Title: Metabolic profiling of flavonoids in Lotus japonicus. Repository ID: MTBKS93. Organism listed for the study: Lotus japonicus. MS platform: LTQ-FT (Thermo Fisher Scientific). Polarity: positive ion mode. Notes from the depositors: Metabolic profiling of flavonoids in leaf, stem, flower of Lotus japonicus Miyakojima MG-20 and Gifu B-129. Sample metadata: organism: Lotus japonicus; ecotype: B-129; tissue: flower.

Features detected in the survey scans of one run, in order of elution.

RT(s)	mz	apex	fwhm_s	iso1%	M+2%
2365	498.094	7.2e4	6	56	-
2365	1087.401	4.2e4	8	55	23
2365	300.064	3.6e4	8	-	-
2365	312.048	2.3e4	6	-	-
2367	467.288	1.2e5	8	22	-
2367	489.270	2.9e4	8	-	-
2367	484.314	2.5e4	8	-	-
2368	949.209	1.5e5	6	47	19
2368	944.253	3.3e4	6	61	-
2368	450.103	2.8e4	9	-	-
2369	483.089	3.7e4	6	44	-
2369	927.226	2.9e4	7	36	-
2369	707.142	2.7e4	6	81	-
2371	746.313	3.2e4	9	-	-
2371	751.268	3.0e4	9	-	-
2372	711.276	4.7e4	9	-	-
2373	914.243	1.4e5	10	-	-
2373	729.287	6.5e4	9	33	-
2373	916.189	5.1e4	9	105	-
2373	919.164	2.7e4	11	-	-
2374	897.216	9.7e4	10	51	17
2374	729.323	4.4e4	9	27	-
2375	667.302	1.1e5	10	37	-
2375	692.136	8.2e4	10	69	-
2375	468.084	6.9e4	12	53	-
2375	450.105	6.8e4	9	-	-
2375	480.067	5.1e4	12	42	-
2376	915.246	6.6e4	10	-	-
2376	959.130	4.6e4	11	46	-
2376	481.065	2.7e4	12	-	-
2378	1057.390	4.9e4	15	57	21
2379	305.158	3.2e4	23	-	-
2380	520.235	3.3e4	36	-	-
2381	407.183	3.8e4	10	26	-
2381	323.208	3.5e4	11	-	-
2382	505.364	6.7e4	17	-	-
2383	272.192	9.8e4	6	-	-
2384	250.210	5.5e4	15	-	-
2384	453.178	3.2e4	9	-	-
2386	252.218	4.3e4	17	-	-
2386	271.185	3.5e4	7	-	-
2386	305.158	3.0e4	7	-	-
2388	272.193	1.0e5	4	-	-
2388	534.251	3.6e4	35	-	-
2389	1125.693	2.7e4	15	29	-
2391	485.194	4.4e4	17	31	-
2391	502.221	2.9e4	11	30	-
2392	507.176	3.4e4	12	-	-
2393	433.049	2.7e4	12	-	-
2395	393.117	1.3e5	13	19	-
2395	353.125	3.6e4	11	-	-
2395	827.206	3.3e4	10	40	-
2396	741.265	4.0e4	7	35	-
2397	627.290	8.2e4	9	30	-
2397	649.272	3.4e4	9	39	-
2397	271.186	3.2e4	10	-	-
2398	289.166	8.7e4	5	-	-
2399	311.148	3.8e4	6	-	-
2399	886.210	3.3e4	15	54	-
2399	644.316	2.9e4	8	-	-
2400	891.166	1.6e5	15	45	-
2400	853.355	2.9e4	9	42	-
2401	436.293	4.9e4	8	19	-
2401	767.148	2.4e4	19	-	-
2402	289.166	1.4e5	7	16	-
2402	419.266	4.4e4	9	-	-
2403	441.248	7.0e4	10	21	-
2403	306.192	2.8e4	9	-	-
2404	457.076	1.2e5	20	26	-
2404	311.148	5.1e4	8	-	-
2404	252.218	4.2e4	7	21	-
2404	607.206	3.5e4	10	31	-
2404	1043.374	3.0e4	19	60	-
2405	667.301	2.3e4	10	-	-
2407	479.121	8.8e4	19	28	-
2408	272.192	9.5e4	21	-	-
2408	681.301	7.7e4	10	34	-
2408	698.327	5.6e4	10	34	-
2408	703.283	5.5e4	10	25	-
2408	425.095	4.7e4	9	15	-
2408	414.018	3.2e4	17	-	-
2409	997.320	8.2e4	8	53	-
2409	252.218	4.6e4	10	-	-
2411	563.179	1.3e5	7	24	-
2411	1123.687	1.2e5	16	72	24
2411	250.210	5.2e4	10	-	-
2415	1142.490	2.3e4	31	-	-
2417	261.132	4.2e4	17	-	-
2418	449.094	7.7e4	15	-	-
2418	547.314	5.1e4	8	29	-
2419	252.218	4.2e4	12	-	-
2419	371.133	3.7e4	15	-	-
2420	366.178	3.8e4	13	-	-
2421	961.126	2.9e4	13	58	-
2421	919.164	2.5e4	13	47	-
2422	897.215	3.7e4	11	47	-
2423	472.096	8.0e4	18	-	-
2423	951.135	2.7e4	13	45	-
2424	914.242	7.1e4	13	48	15
2424	959.130	6.2e4	14	38	-
2424	916.189	5.9e4	12	86	-
2424	481.066	2.8e4	12	49	-
2425	468.084	7.1e4	16	40	-
2426	692.136	7.3e4	14	68	-
2426	1057.390	5.1e4	18	48	-
2426	480.067	3.9e4	16	-	-
2426	917.192	3.4e4	11	-	-
2426	476.070	2.8e4	15	-	-
2426	287.056	2.4e4	14	-	-
2428	681.301	1.4e5	9	32	-
2428	698.327	4.6e4	9	29	-
2429	663.290	9.5e4	9	30	-
2429	312.008	3.2e4	8	-	-
2430	703.283	5.6e4	8	25	-
2432	252.218	4.1e4	4	-	-
2433	272.192	9.9e4	24	-	-
2434	250.210	5.1e4	9	-	-
2434	589.195	2.6e4	8	-	-
2435	540.615	2.9e4	21	-	-
2438	267.237	3.4e4	32	-	-
2440	250.210	5.2e4	22	-	-
2441	501.103	5.9e4	9	23	-
2441	339.094	3.2e4	9	-	-
2442	1123.686	1.4e5	20	-	-
2442	489.196	6.0e4	10	22	-
2442	484.241	5.1e4	10	17	-
2443	665.285	1.0e5	9	32	-
2444	1124.690	9.1e4	20	38	12
2444	526.221	2.8e4	10	26	-
2444	540.949	2.3e4	23	-	-
2445	613.310	2.7e4	7	32	-
2446	252.218	4.1e4	5	-	-
2447	658.235	2.7e4	9	44	-
2449	305.158	3.7e4	82	14	-
2450	450.105	4.0e4	4	-	-
2451	417.250	4.1e4	10	23	-
2451	252.218	3.7e4	4	-	-
2454	959.130	5.3e4	12	46	57
2454	1057.390	3.3e4	16	54	-
2454	593.078	2.6e4	16	-	-
2455	919.198	1.5e5	12	47	15
2455	595.170	8.0e4	10	28	-
2455	692.136	7.7e4	12	67	-
2455	303.051	4.2e4	9	-	-
2455	252.218	3.2e4	4	-	-
2456	916.189	4.1e4	11	106	-
2458	471.092	7.9e4	17	-	-
2458	261.132	5.0e4	6	-	-
2458	468.084	4.2e4	14	-	-
2458	911.232	2.9e4	9	48	-
2458	305.572	2.5e4	12	-	-
2458	488.597	2.4e4	13	55	-
2459	463.126	5.6e4	11	17	-
2462	941.242	5.8e4	8	43	-
2463	250.210	4.7e4	5	-	-
2463	665.286	4.5e4	9	43	24
2463	378.031	3.0e4	35	-	-
2464	515.119	2.4e4	9	-	-
2467	261.132	4.6e4	6	14	-
2470	465.105	2.6e4	64	-	-
2471	250.210	5.8e4	15	-	-
2471	625.180	5.3e4	9	31	-
2476	252.218	5.3e4	46	-	-
2477	272.192	1.0e5	6	-	-
2477	536.236	6.8e4	9	21	-
2477	541.192	5.9e4	10	21	-
2478	305.158	3.3e4	16	-	-
2479	267.237	3.6e4	5	-	-
2479	595.169	3.1e4	10	32	-
2480	471.092	9.1e4	11	23	-
2480	919.196	3.9e4	8	44	-
2480	494.335	3.7e4	10	-	-
2482	553.288	5.1e4	9	25	-
2482	489.199	4.3e4	8	25	-
2482	665.209	4.1e4	9	29	-
2483	660.253	3.5e4	10	-	-
2484	261.132	4.1e4	5	-	-
2485	272.192	9.9e4	10	-	-
2485	658.235	2.9e4	11	33	-
2487	250.210	5.7e4	13	-	-
2487	267.237	3.7e4	21	-	-
2487	271.185	3.7e4	8	-	-
2487	467.287	3.4e4	8	-	-
2489	376.034	3.5e4	115	-	-
2490	261.132	4.5e4	21	-	-
2491	272.192	1.0e5	7	-	-
2492	565.122	2.6e4	11	-	-
2493	667.301	1.5e5	10	35	7
2494	343.177	1.2e5	10	19	-
2495	657.183	3.8e4	11	37	-
2496	272.192	1.1e5	6	-	-
2496	635.201	8.6e4	9	33	-
2496	652.227	4.6e4	9	29	-
2496	471.152	3.1e4	8	22	-
2497	378.031	3.1e4	35	-	-
2497	963.398	2.6e4	9	45	-
2498	617.151	2.9e4	10	33	-
2498	327.109	2.7e4	8	-	-
2498	441.141	2.4e4	9	-	-
2500	701.363	4.3e4	9	-	-
2501	700.285	3.2e4	7	40	-
2502	683.258	6.3e4	8	36	-
2502	271.186	3.8e4	17	-	-
2502	705.240	2.7e4	8	-	-
2504	553.288	6.5e4	8	25	-
2504	250.210	5.4e4	14	-	-
2505	305.158	3.4e4	23	-	-
2508	267.237	3.3e4	12	-	-
2509	252.218	4.6e4	11	-	-
2509	261.132	4.2e4	21	-	-
2511	453.308	8.6e4	10	25	-
2513	376.034	3.3e4	17	-	-
2514	272.192	1.1e5	21	-	-
2515	701.363	6.2e4	8	35	-
2515	295.268	4.0e4	41	-	-
2516	267.237	4.2e4	32	-	-
2518	250.210	5.2e4	12	-	-
2518	607.205	3.2e4	10	36	-
2518	459.224	3.0e4	10	-	-
2519	252.218	4.9e4	10	-	-
2523	271.186	4.0e4	14	-	-
2524	272.192	1.0e5	5	-	-
2526	250.210	5.3e4	10	-	-
2527	703.282	3.2e4	10	36	-
2527	698.326	3.1e4	10	-	-
2528	252.218	4.6e4	13	15	-
2528	663.289	4.0e4	10	30	-
2528	681.300	2.4e4	8	33	-
2530	272.192	1.0e5	10	-	-
2533	513.235	9.3e4	8	30	-
2533	250.210	5.1e4	6	-	-
2533	261.132	4.7e4	27	-	-
2533	459.225	2.8e4	14	22	-
2535	425.095	1.4e5	10	14	-
2535	575.198	9.5e4	9	26	-
2536	570.242	1.0e5	10	22	-
2536	854.219	2.4e4	8	36	-
2537	441.081	1.3e5	12	23	-
2537	859.174	8.6e4	10	44	13
2537	1027.378	2.5e4	12	58	-
2538	272.192	1.1e5	14	-	-
2539	683.256	4.1e4	9	37	-
2540	688.246	5.1e4	16	45	-
2540	661.274	4.6e4	8	32	-
2540	678.301	4.2e4	9	33	-
2540	702.301	3.5e4	9	32	-
2541	250.210	5.8e4	7	-	-
2543	753.322	2.8e4	8	-	-
2544	633.276	1.6e5	10	25	-
2544	575.273	4.1e4	10	45	-
2544	553.288	3.4e4	9	-	-
2545	628.321	1.1e5	9	28	-
2545	252.218	4.9e4	9	-	-
2545	267.237	3.2e4	8	-	-
2546	271.185	3.7e4	6	-	-
2547	1121.583	1.1e5	17	58	20
2552	272.192	1.0e5	6	-	-
2552	250.210	5.1e4	12	-	-
2552	376.034	3.5e4	26	21	-
2553	271.186	3.8e4	18	-	-
2553	689.283	2.5e4	9	-	-
2555	267.237	3.5e4	50	-	-
2555	481.207	3.5e4	9	30	-
2556	250.210	5.3e4	6	-	-
2557	261.132	3.9e4	10	-	-
2561	252.218	5.4e4	16	-	-
2561	666.802	2.9e4	6	-	-
2561	653.211	2.4e4	9	-	-
2562	272.192	1.0e5	17	10	-
2564	1121.583	4.2e4	12	61	-
2564	837.526	2.7e4	7	49	-
2565	481.188	6.3e4	8	22	48
2565	250.210	5.6e4	15	-	-
2565	436.293	5.5e4	10	23	-
2565	646.289	3.0e4	8	74	-
2565	854.553	2.6e4	7	49	-
2566	859.508	9.7e4	7	41	-
2566	527.186	4.6e4	11	28	57
2567	438.239	3.1e4	7	50	-
2568	886.367	5.1e4	9	48	-
2568	261.132	3.8e4	8	-	-
2572	980.433	6.5e4	42	-	-
2572	463.316	3.2e4	19	-	-
2574	252.218	1.4e5	14	-	-
2574	305.158	3.6e4	14	-	-
2574	378.031	3.2e4	87	-	-
2574	1012.460	2.3e4	34	-	-
2577	252.218	1.2e5	13	-	-
2577	271.185	3.4e4	13	-	-
2577	981.437	3.4e4	39	29	-
2579	250.210	5.6e4	6	-	-
2580	272.192	1.0e5	9	-	-
2581	540.949	2.7e4	46	-	-
2582	688.246	5.4e4	18	-	-
2582	967.351	3.6e4	18	56	-
2582	305.158	3.3e4	4	-	-
2583	271.186	3.9e4	12	-	-
2586	527.249	3.1e4	9	-	-
2586	522.293	2.9e4	8	25	-
2587	994.449	2.8e4	38	-	-
2587	457.209	2.5e4	9	28	-
2588	545.298	5.2e4	9	24	-
2588	376.034	3.4e4	47	-	-
2589	585.291	5.2e4	9	-	-
2589	787.364	4.1e4	9	35	-
2589	689.249	2.3e4	16	-	-
2591	743.374	3.7e4	11	41	-
2591	305.158	3.4e4	22	-	-
2593	261.132	4.2e4	25	-	-
2594	477.105	2.7e4	10	-	-
2595	272.192	1.0e5	14	-	-
2595	271.186	4.1e4	10	-	-
2595	449.110	3.5e4	15	-	-
2597	250.210	5.4e4	13	-	-
2598	452.243	1.4e5	9	20	-
2598	499.217	2.5e4	9	-	-
2600	513.269	2.4e4	9	-	-
2602	491.287	5.5e4	9	25	-
2602	697.201	6.9e4	9	32	-
2602	714.228	2.9e4	9	-	-
2603	463.126	6.9e4	11	23	-
2604	719.183	2.3e4	10	-	-
2608	250.210	5.6e4	6	-	-
2609	1007.250	3.6e4	7	54	-
2609	1002.294	2.7e4	6	-	-
2609	596.077	2.5e4	9	-	-
2610	985.268	4.4e4	8	53	-
2610	271.185	3.4e4	6	-	-
2611	301.072	8.6e4	4	-	-
2611	481.207	6.0e4	9	26	-
2611	476.251	3.0e4	10	-	-
2612	1091.571	9.3e4	11	54	20
2612	378.031	3.0e4	11	-	-
2612	712.326	2.5e4	10	69	-
2613	261.132	4.5e4	25	-	-
2613	305.158	3.7e4	39	-	-
2614	955.257	2.4e4	6	58	-
2615	436.293	9.0e4	9	-	-
2615	250.210	5.8e4	8	-	-
2615	302.075	5.3e4	5	-	-
2615	419.266	1.6e5	10	25	-
2615	441.248	1.2e5	9	22	-
2615	401.255	8.5e4	10	20	-
2617	485.108	1.3e5	11	25	-
2617	487.217	1.1e5	9	21	-
2617	482.262	1.0e5	8	19	-
2617	272.192	1.0e5	14	-	-
2617	447.224	1.0e5	9	24	-
2617	252.218	5.1e4	4	-	-
2617	285.171	2.3e4	7	-	-
2617	480.152	1.3e5	9	23	-
2617	679.301	1.1e5	9	34	-
2617	925.246	3.9e4	7	46	-
2617	881.386	3.1e4	7	42	-
2617	947.229	2.6e4	7	57	-
2618	609.185	3.5e4	8	32	-
2620	517.267	3.0e4	9	29	-
2621	271.185	3.7e4	7	-	-
2623	267.237	3.4e4	13	-	-
2624	1135.561	1.5e5	9	58	20
2624	252.218	5.9e4	7	-	-
2627	996.429	3.2e4	22	-	-
2627	841.260	2.9e4	10	53	-
2628	271.185	4.1e4	7	-	-
2628	252.218	5.8e4	12	-	-
2628	250.210	5.3e4	7	-	-
2628	627.326	2.6e4	8	-	-
2631	271.186	4.3e4	7	-	-
2632	272.192	1.0e5	25	-	-
2636	767.259	2.3e4	10	-	-
2637	261.132	4.4e4	9	-	-
2639	271.186	4.1e4	20	-	-
2642	250.210	5.9e4	6	-	-
2642	560.236	3.6e4	9	29	-
2642	376.034	3.5e4	35	-	-
2643	476.251	7.3e4	9	24	-
2644	459.224	1.4e5	10	20	-
2644	665.285	8.5e4	10	28	7
2644	481.207	7.9e4	9	24	-
2644	252.218	5.6e4	8	-	-
2644	441.214	3.5e4	10	-	-
2645	295.268	3.0e4	5	-	-
2646	513.235	5.2e4	9	31	-
2646	535.217	3.1e4	7	-	-
2647	252.218	5.8e4	16	-	-
2647	351.182	3.1e4	9	-	-
2648	325.120	3.5e4	11	-	-
2648	530.262	3.4e4	12	-	-
2649	507.319	1.3e5	9	27	-
2649	272.192	1.0e5	8	9	-
2649	547.311	5.3e4	8	29	-
2649	542.356	3.2e4	9	26	-
2649	525.329	2.4e4	7	-	-
2650	267.237	3.6e4	29	-	-
2651	1075.352	2.8e4	15	70	24
2652	250.210	5.3e4	22	-	-
2654	645.276	3.4e4	7	35	-
2654	419.266	2.5e4	15	-	-
2655	605.284	5.7e4	9	31	-
2656	433.107	8.2e4	4	-	-
